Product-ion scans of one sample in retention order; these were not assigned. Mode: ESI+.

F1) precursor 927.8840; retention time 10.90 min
S, 33-100% | 600.5058 / 627.5331 / 628.5363 / 629.5489 / 630.5528 / 910.7930
M, 8-33% | 577.5206 / 578.5223 / 599.5031 / 601.5167 / 602.5216 / 603.5338 / 604.5416 / 605.5484 / 606.5533 / 620.5718 / 626.5244 / 654.5502

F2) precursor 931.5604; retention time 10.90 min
S, 33-100% | 601.5171 / 602.5226 / 603.5334 / 604.5388 / 630.5529 / 631.5653 / 632.5684 / 633.5809 / 634.5844
M, 8-33% | 606.5537 / 629.5493 / 914.8226
W, 0-8% | 263.2376 / 605.5516 / 657.5797 / 658.5889 / 896.8155 / 913.8182

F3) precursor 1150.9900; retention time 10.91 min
S, 33-100% | 877.7263 / 1150.9932
M, 8-33% | 597.4881 / 599.5023 / 601.5179 / 685.6107 / 851.7109 / 853.7261
W, 0-8% | 569.4566 / 571.4716 / 573.4879 / 575.5031 / 603.5336 / 683.5928 / 829.7231 / 855.7422 / 879.7437 / 1133.9667

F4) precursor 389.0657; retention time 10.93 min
S, 33-100% | 116.9688 / 195.0361
M, 8-33% | 371.0537
W, 0-8% | 134.9797 / 389.0641

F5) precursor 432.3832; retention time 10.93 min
S, 33-100% | 432.3814
M, 8-33% | 166.0939 / 195.0358 / 237.0820 / 238.0857
W, 0-8% | 116.9697 / 117.9717 / 163.1103 / 164.1151 / 165.0906 / 165.1179 / 167.0961 / 168.0992 / 178.0914 / 192.1100 / 196.0398 / 404.3585 / 414.3665

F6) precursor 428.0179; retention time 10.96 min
S, 33-100% | 163.1118 / 165.0903 / 191.1050
M, 8-33% | 205.1243
W, 0-8% | 149.0947

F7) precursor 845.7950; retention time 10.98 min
S, 33-100% | 548.4723 / 563.5380 / 565.5533 / 589.5528 / 845.7858
M, 8-33% | 547.4698 / 561.5213 / 575.5043 / 577.5170 / 589.4778 / 599.4990 / 600.5046 / 603.5372 / 828.7217
W, 0-8% | 546.4605 / 551.5014 / 591.5729 / 617.5136

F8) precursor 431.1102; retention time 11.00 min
S, 33-100% | 195.0359 / 237.0838
M, 8-33% | 116.9687 / 165.0916
W, 0-8% | 134.9789 / 166.0949 / 431.1143

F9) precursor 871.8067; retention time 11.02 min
S, 33-100% | 871.8041
M, 8-33% | 574.4930 / 577.5173 / 589.4842 / 615.4979 / 853.7208 / 854.7296
W, 0-8% | 277.2165 / 573.4855 / 575.5026 / 576.5068 / 587.5466 / 589.5580 / 591.5818 / 599.5070 / 600.5009 / 601.5189 / 615.5717

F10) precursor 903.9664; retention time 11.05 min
S, 33-100% | 602.5217 / 603.5331 / 604.5369
M, 8-33% | 601.5179 / 605.5474 / 606.5516 / 886.7900

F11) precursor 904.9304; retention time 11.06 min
S, 33-100% | 603.5330 / 605.5469
M, 8-33% | 602.5201 / 604.5363 / 606.5522 / 607.5603 / 631.5641
W, 0-8% | 577.5170 / 887.7992

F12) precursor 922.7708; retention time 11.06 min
S, 33-100% | 922.7724
M, 8-33% | 577.5179 / 601.5181 / 606.5510 / 607.5549 / 615.4954 / 620.5692 / 621.5732 / 622.5817 / 623.5870
W, 0-8% | 575.5009 / 578.5196 / 589.4797 / 625.5169 / 648.6002 / 649.6046 / 747.6099 / 871.7360

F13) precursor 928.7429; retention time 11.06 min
S, 33-100% | 601.5172 / 629.5488 / 631.5636 / 911.8035
M, 8-33% | 599.5032 / 603.5329 / 627.5333 / 928.7355
W, 0-8% | 578.5241 / 579.5294 / 605.5443 / 613.4841 / 628.5369 / 630.5541 / 655.5620 / 875.7119 / 877.7297 / 893.7142

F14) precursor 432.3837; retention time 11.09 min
S, 33-100% | 432.3830
M, 8-33% | 166.0955 / 195.0361 / 237.0830 / 238.0879
W, 0-8% | 116.9687 / 117.9725 / 165.0905 / 165.1179 / 167.0974 / 168.0985 / 179.0995 / 196.0399 / 206.1258 / 207.1295 / 404.3506 / 414.3741 / 417.3669

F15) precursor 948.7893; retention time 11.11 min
S, 33-100% | 603.5320 / 604.5357 / 605.5399 / 615.4960 / 647.5924 / 648.5984 / 649.6025
M, 8-33% | 578.5209 / 601.5173 / 621.5749 / 633.5694 / 646.5797 / 651.5315 / 674.6147 / 675.6185 / 773.6265 / 897.7493 / 948.7856

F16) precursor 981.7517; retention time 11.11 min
S, 33-100% | 601.5151 / 603.5361 / 604.5375 / 605.5294 / 632.5777 / 647.6027 / 648.5939 / 649.5997 / 682.5761 / 964.8394
M, 8-33% | 599.4952 / 604.5172 / 606.5443 / 621.5643 / 652.5512 / 683.5771 / 701.6000 / 978.7527

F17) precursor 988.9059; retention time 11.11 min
S, 33-100% | 988.9049
M, 8-33% | 599.5004 / 601.5154 / 603.5235 / 685.6110 / 687.6246 / 688.6227 / 689.6302 / 690.6387 / 691.6392 / 971.8779
W, 0-8% | 600.5074 / 602.5145 / 604.5278 / 605.5324 / 686.6128 / 967.8713 / 984.8977

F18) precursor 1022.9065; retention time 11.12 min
S, 33-100% | 1022.9042
M, 8-33% | 651.5339 / 673.6130 / 1005.8846
W, 0-8% | 297.2537 / 315.2653 / 337.2721 / 604.5275 / 653.5440 / 691.6431 / 699.6286 / 723.6176 / 725.6427 / 937.8121 / 937.8515 / 964.8384 / 987.8602 / 988.8391

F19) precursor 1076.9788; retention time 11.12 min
S, 33-100% | 1076.9751
M, 8-33% | 523.4719 / 547.4715 / 549.4869 / 551.4995 / 575.5002 / 577.5209 / 803.7117
W, 0-8% | 519.4416 / 521.4579 / 603.5316 / 605.5500 / 777.6982 / 831.7358 / 882.7589 / 991.8655 / 1059.9454 / 1059.9729

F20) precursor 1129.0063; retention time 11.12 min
S, 33-100% | 575.5022 / 855.7423 / 1129.0065
M, 8-33% | 549.4870 / 573.4863 / 577.5176 / 599.5014 / 601.5175 / 603.5327 / 829.7258 / 831.7416 / 1111.9810
W, 0-8% | 547.4708 / 551.5007 / 827.7101 / 837.7275 / 857.7579 / 883.7742

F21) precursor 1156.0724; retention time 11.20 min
S, 33-100% | 602.5215 / 856.7460 / 882.7625
M, 8-33% | 575.5034 / 576.5051 / 577.5180 / 578.5221 / 599.5026 / 600.5068 / 601.5181 / 603.5339 / 604.5383 / 854.7303 / 855.7427 / 858.7614 / 881.7588 / 1139.0039
W, 0-8% | 573.4869

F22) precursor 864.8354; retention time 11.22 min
S, 33-100% | 565.5497 / 577.5180 / 591.5640
M, 8-33% | 563.4996 / 563.5395 / 605.5489 / 847.8094
W, 0-8% | 262.2529 / 564.5056 / 566.5234 / 579.5363 / 590.5195 / 604.5359 / 619.5998

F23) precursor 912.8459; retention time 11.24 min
S, 33-100% | 599.5024 / 604.5361 / 605.5461 / 606.5533 / 609.5698 / 610.5750 / 613.5010 / 615.5344 / 895.7399 / 895.7745 / 905.7551
M, 8-33% | 563.5342 / 601.5152 / 603.5320 / 608.5724 / 611.5762 / 638.6035 / 639.6074

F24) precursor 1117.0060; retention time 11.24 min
S, 33-100% | 1117.0029
M, 8-33% | 561.4866 / 577.5181 / 587.5021 / 701.6399 / 843.7413
W, 0-8% | 549.4844 / 563.5001 / 565.5108 / 573.4869 / 575.4995 / 589.5162 / 599.4985 / 601.5166 / 603.5296 / 615.5349 / 817.7278 / 857.7571

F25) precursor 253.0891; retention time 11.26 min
S, 33-100% | 59.0647 / 116.9688 / 195.0364
W, 0-8% | 88.9378 / 114.9542 / 134.9785 / 253.0897

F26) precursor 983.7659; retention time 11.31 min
S, 33-100% | 965.8472
W, 0-8% | 600.5041 / 683.5973 / 685.6075 / 686.6276 / 966.8585

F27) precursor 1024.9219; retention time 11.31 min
S, 33-100% | 1024.9219
M, 8-33% | 601.5157 / 653.5498 / 675.6277 / 713.6393 / 715.6568 / 725.6462 / 727.6610 / 1007.8985
W, 0-8% | 315.2695 / 377.3742 / 599.5003 / 603.5253 / 625.5198 / 629.5469 / 685.6120 / 701.6412 / 995.8934

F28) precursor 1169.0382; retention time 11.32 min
S, 33-100% | 895.7735 / 1169.0388
M, 8-33% | 601.5186 / 603.5331 / 869.7587
W, 0-8% | 575.5027 / 577.5151 / 587.5051 / 589.5165 / 591.5336 / 599.5032 / 613.5178 / 615.5314 / 855.7453 / 857.7526 / 871.7763 / 881.7590 / 883.7783

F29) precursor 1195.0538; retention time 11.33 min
S, 33-100% | 1195.0520
M, 8-33% | 895.7688 / 897.7905
W, 0-8% | 577.5150 / 589.5175 / 591.5358 / 599.4999 / 601.5176 / 603.5316 / 613.5182 / 615.5347 / 617.5479 / 627.5327 / 881.7567 / 893.7590 / 921.7870 / 1177.1095 / 1178.0266

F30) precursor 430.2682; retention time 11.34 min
S, 33-100% | 165.0915 / 166.0946
M, 8-33% | 149.0977 / 163.1121 / 164.1155 / 177.0912 / 178.0954 / 191.1075 / 205.1219 / 206.1255 / 402.3452 / 412.3650
W, 0-8% | 137.0968 / 150.1009 / 175.1124 / 192.1096 / 219.1377 / 220.1418

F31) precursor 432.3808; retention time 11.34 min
S, 33-100% | 432.3831
M, 8-33% | 166.0945 / 195.0363 / 196.0401 / 237.0827 / 238.0864
W, 0-8% | 116.9682 / 117.9716 / 151.1029 / 164.1152 / 165.0915 / 165.1194 / 167.0974 / 168.1005 / 178.0930 / 206.1275 / 404.3603 / 414.3711

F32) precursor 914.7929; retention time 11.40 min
S, 33-100% | 914.7968
M, 8-33% | 165.0919 / 429.3724 / 486.4299
W, 0-8% | 428.3663 / 485.4237 / 599.5081 / 601.5201 / 615.5339 / 617.5490 / 897.7902 / 911.8929

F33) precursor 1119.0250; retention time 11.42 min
S, 33-100% | 1119.0214
M, 8-33% | 551.5042 / 589.5208
W, 0-8% | 561.4820 / 563.5021 / 565.5178 / 575.5012 / 577.5186 / 579.5339 / 591.5338 / 599.5023 / 603.5348 / 741.6741 / 817.7313 / 819.7458 / 845.7623 / 924.8370 / 1101.9952

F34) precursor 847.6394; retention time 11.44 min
S, 33-100% | 847.6378
M, 8-33% | 548.4766 / 549.4847 / 550.4890 / 574.4918 / 602.5178
W, 0-8% | 547.4676 / 567.4011 / 573.4855 / 575.4901 / 576.5046 / 577.5148 / 601.5157 / 604.5453 / 662.6178 / 812.7096 / 823.6404 / 830.7162

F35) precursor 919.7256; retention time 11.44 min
S, 33-100% | 919.7313
M, 8-33% | 619.5991 / 620.6037
W, 0-8% | 590.5580 / 592.5696 / 603.5309 / 604.5359 / 618.5547 / 621.6097 / 622.5777 / 622.6208 / 632.5668 / 637.4748 / 645.6152 / 646.6192 / 902.8630 / 916.8037 / 917.7164

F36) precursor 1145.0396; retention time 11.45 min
S, 33-100% | 1145.0370
M, 8-33% | 577.5171 / 589.5171 / 615.5337 / 871.7722
W, 0-8% | 551.4993 / 575.5029 / 587.5009 / 591.5338 / 601.5176 / 603.5335 / 605.5496 / 843.7431 / 845.7521 / 853.7589 / 857.7578 / 1043.8925 / 1128.0154

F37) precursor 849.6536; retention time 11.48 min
S, 33-100% | 849.6582
M, 8-33% | 552.5076 / 575.5021 / 576.5057
W, 0-8% | 548.4747 / 549.4872 / 550.4910 / 551.5016 / 567.4010 / 577.5182 / 578.5218 / 603.5319 / 604.5385

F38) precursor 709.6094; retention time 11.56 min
S, 33-100% | 709.6099
M, 8-33% | 165.0916 / 427.3540
W, 0-8% | 151.0739 / 191.1072 / 203.1060 / 205.1226 / 219.1430 / 289.2191 / 415.3199 / 429.3711 / 445.3485 / 557.5224 / 681.5908 / 689.6443 / 691.6042 / 707.3303 / 707.3644

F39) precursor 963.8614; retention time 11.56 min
S, 33-100% | 577.5184 / 578.5220 / 663.6276 / 664.6312 / 689.6425 / 690.6465
M, 8-33% | 605.5487 / 606.5526 / 661.6094 / 662.6147 / 718.6755
W, 0-8% | 549.4863 / 550.4906 / 634.5856 / 946.8870 / 960.8599

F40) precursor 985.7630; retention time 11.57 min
S, 33-100% | 686.6177 / 688.6279 / 968.8629 / 985.7538
M, 8-33% | 599.4917 / 600.5055 / 601.5223 / 602.5238 / 627.5433 / 685.6071 / 687.6318 / 689.6453 / 844.7289 / 971.8655
W, 0-8% | 674.6518 / 690.6581 / 950.8603 / 982.7770

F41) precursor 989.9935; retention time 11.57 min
S, 33-100% | 603.5330 / 604.5367 / 688.6302 / 689.6423 / 690.6453 / 692.6611
M, 8-33% | 575.5020 / 576.5052 / 687.6270 / 691.6592 / 715.6581 / 716.6618 / 972.9012
W, 0-8% | 577.5164 / 578.5209 / 632.5675 / 986.7869

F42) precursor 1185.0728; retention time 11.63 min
S, 33-100% | 1185.0693
M, 8-33% | 601.5172 / 603.5324 / 605.5475 / 883.7725 / 885.7874
W, 0-8% | 575.5018 / 599.5023 / 607.5651 / 629.5475 / 631.5649 / 633.5797 / 741.6710 / 743.6850 / 855.7379 / 887.8059 / 911.8040 / 1168.0422

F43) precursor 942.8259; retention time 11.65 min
S, 33-100% | 942.8271
M, 8-33% | 165.0916 / 514.4611
W, 0-8% | 428.3665 / 429.3720 / 513.4526 / 645.5833 / 939.8348

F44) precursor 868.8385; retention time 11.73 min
S, 33-100% | 868.8446
M, 8-33% | 262.2532 / 612.6060
W, 0-8% | 264.2700 / 392.3861 / 547.4711 / 571.4722 / 580.5351 / 581.5416 / 586.5883 / 851.7067 / 866.0768 / 866.1287

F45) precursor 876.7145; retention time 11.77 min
S, 33-100% | 577.5179 / 603.5333
M, 8-33% | 575.5014 / 576.5065 / 578.5214 / 579.5304 / 602.5220 / 876.7100
W, 0-8% | 859.7682

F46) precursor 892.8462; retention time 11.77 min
S, 33-100% | 892.8465
M, 8-33% | 262.2528 / 612.6069
W, 0-8% | 392.3893 / 577.5185 / 579.5333 / 591.5346 / 593.5477 / 603.5328 / 605.5479 / 619.5626 / 890.0100

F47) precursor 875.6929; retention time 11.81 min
S, 33-100% | 575.5012 / 576.5038 / 577.5162 / 578.5208 / 601.5158 / 602.5208
M, 8-33% | 604.5410 / 858.7603 / 875.6987
W, 0-8% | 690.6478

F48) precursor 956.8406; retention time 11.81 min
S, 33-100% | 528.4764 / 956.8410
M, 8-33% | 165.0914
W, 0-8% | 428.3644 / 429.3716 / 527.4655 / 953.8071

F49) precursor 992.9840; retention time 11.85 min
S, 33-100% | 578.5226 / 579.5256 / 606.5527 / 607.5568 / 690.6480 / 691.6526 / 692.6624 / 693.6663 / 718.6786 / 719.6810
M, 8-33% | 577.5192 / 605.5486 / 689.6428 / 717.6758
W, 0-8% | 663.6209 / 975.9214 / 989.8007

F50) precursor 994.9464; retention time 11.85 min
S, 33-100% | 994.9514
M, 8-33% | 692.6595 / 693.6658 / 694.6683
W, 0-8% | 578.5247 / 579.5237 / 580.5250 / 606.5529 / 607.5573 / 608.5612 / 690.6470 / 691.6481 / 695.6702 / 718.6826 / 719.6863 / 720.6838 / 721.6912 / 909.7875

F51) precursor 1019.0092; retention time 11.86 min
S, 33-100% | 604.5383 / 605.5417 / 717.6723 / 718.6796 / 719.6829
M, 8-33% | 603.5349 / 716.6625 / 720.6942 / 721.6983
W, 0-8% | 632.5706 / 633.5735 / 689.6363 / 690.6485 / 691.6517 / 744.6962 / 745.6986 / 1001.9371 / 1015.7313

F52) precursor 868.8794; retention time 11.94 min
S, 33-100% | 262.2529 / 612.6050
M, 8-33% | 264.2678
W, 0-8% | 392.3886 / 571.4709 / 586.5894 / 614.6190 / 851.7104 / 866.0883

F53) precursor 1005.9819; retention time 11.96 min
S, 33-100% | 605.5491 / 606.5526 / 704.6617 / 705.6749 / 706.6775
M, 8-33% | 577.5185 / 578.5207 / 592.5345 / 620.5670 / 634.5851 / 676.6309 / 690.6467 / 703.6568 / 718.6774 / 731.6892 / 732.6935
W, 0-8% | 619.5668 / 633.5820

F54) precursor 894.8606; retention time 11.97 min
S, 33-100% | 894.8627
M, 8-33% | 262.2535 / 612.6050
W, 0-8% | 264.2692 / 392.3864 / 597.4893 / 599.5028 / 614.6223 / 877.7270 / 879.7384 / 892.0288

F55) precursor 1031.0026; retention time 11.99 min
S, 33-100% | 603.5343 / 731.6901
M, 8-33% | 617.5481 / 631.5640 / 703.6558 / 729.6779 / 733.7033 / 757.7074
W, 0-8% | 563.5049 / 577.5201 / 645.5808 / 659.5947 / 687.6259 / 701.6439 / 717.6760 / 771.7227 / 1009.9129 / 1013.9478

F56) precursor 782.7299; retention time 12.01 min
S, 33-100% | 782.7341
M, 8-33% | 184.0737 / 262.2536 / 264.2691
W, 0-8% | 500.4899 / 502.4962 / 509.4549 / 509.4761 / 523.4774 / 526.4991 / 537.4893 / 551.4922 / 577.5068 / 599.4915 / 723.4917 / 780.2701

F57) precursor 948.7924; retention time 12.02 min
S, 33-100% | 948.7978
M, 8-33% | 649.6478 / 675.6642
W, 0-8% | 563.5397 / 577.5200 / 599.5010 / 601.5165 / 603.5394 / 605.5540 / 621.6143 / 647.5908 / 647.6294 / 649.5186 / 649.6082 / 651.5298 / 689.6439 / 931.7745 / 931.9036

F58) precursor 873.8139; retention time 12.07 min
S, 33-100% | 575.5018 / 576.5063 / 600.5057 / 856.7446
M, 8-33% | 574.4900 / 599.5025 / 602.5218
W, 0-8% | 573.4861 / 578.5211 / 601.5184

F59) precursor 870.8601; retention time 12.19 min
S, 33-100% | 573.4869 / 870.8600
M, 8-33% | 264.2687 / 599.5020 / 614.6230 / 853.7267
W, 0-8% | 263.2379 / 392.3899 / 549.4857 / 571.4711 / 575.5034 / 597.4858 / 601.5199 / 835.7241

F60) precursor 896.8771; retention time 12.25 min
S, 33-100% | 599.5026 / 879.7408 / 896.8737
M, 8-33% | 264.2687 / 614.6212
W, 0-8% | 262.2527 / 575.5028 / 597.4861 / 601.5154 / 612.6077

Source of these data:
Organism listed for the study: Homo sapiens/Rattus norvegicus
Method: QTOF positive mode
Project: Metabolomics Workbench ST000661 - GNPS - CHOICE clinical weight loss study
